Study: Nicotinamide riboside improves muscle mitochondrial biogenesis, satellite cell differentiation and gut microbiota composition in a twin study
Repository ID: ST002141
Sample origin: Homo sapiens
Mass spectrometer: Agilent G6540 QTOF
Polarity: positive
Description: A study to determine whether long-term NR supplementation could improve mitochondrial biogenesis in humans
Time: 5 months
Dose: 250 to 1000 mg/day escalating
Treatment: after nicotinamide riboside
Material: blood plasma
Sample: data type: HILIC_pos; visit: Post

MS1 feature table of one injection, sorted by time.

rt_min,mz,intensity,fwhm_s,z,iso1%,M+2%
0.93,565.564,6.5e2,7,-,-,-
0.93,496.172,5.8e2,4,-,-,-
0.93,358.092,5.5e2,10,-,-,-
0.93,218.078,4.7e2,3,-,-,-
0.93,309.295,4.4e2,6,-,-,-
0.93,850.626,4.0e2,4,-,-,-
0.93,234.100,3.8e2,6,-,-,-
0.93,226.119,3.7e2,4,-,-,-
0.94,312.156,9.9e2,14,-,-,-
0.94,831.636,7.5e2,4,-,-,-
0.94,214.181,6.4e2,5,-,-,-
0.94,193.143,6.2e2,15,-,-,-
0.94,109.076,5.9e2,13,-,-,-
0.94,665.458,4.8e2,16,-,-,-
0.94,283.175,4.6e2,11,-,-,-
0.94,166.122,4.2e2,5,-,-,-
0.94,688.519,4.0e2,7,-,-,-
0.95,781.620,2.2e3,5,-,-,-
0.95,771.636,2.1e3,5,1,68,-
0.95,132.102,1.7e3,10,-,-,-
0.95,833.650,1.5e3,5,-,-,-
0.95,773.651,1.4e3,4,1,41,-
0.95,326.197,1.3e3,2,-,-,-
0.95,707.598,1.2e3,3,-,-,-
0.95,312.326,1.0e3,38,-,-,-
0.95,409.371,7.5e2,13,-,-,-
0.95,778.589,6.1e2,6,-,-,-
0.95,791.595,3.8e2,5,-,-,-
0.96,779.605,1.5e3,4,-,-,-
0.96,266.223,8.4e2,17,-,-,-
0.96,172.097,7.3e2,16,-,-,-
0.96,90.935,6.3e2,14,-,-,-
0.96,793.595,5.2e2,5,-,-,-
0.96,364.306,5.0e2,9,-,-,-
0.97,412.305,1.5e3,4,1,39,-
0.97,391.286,9.1e2,12,-,-,-
0.97,280.239,5.7e2,18,-,-,-
0.97,257.224,5.6e2,10,-,-,-
0.97,122.081,5.6e2,13,-,-,-
0.97,406.202,3.9e2,8,-,-,-
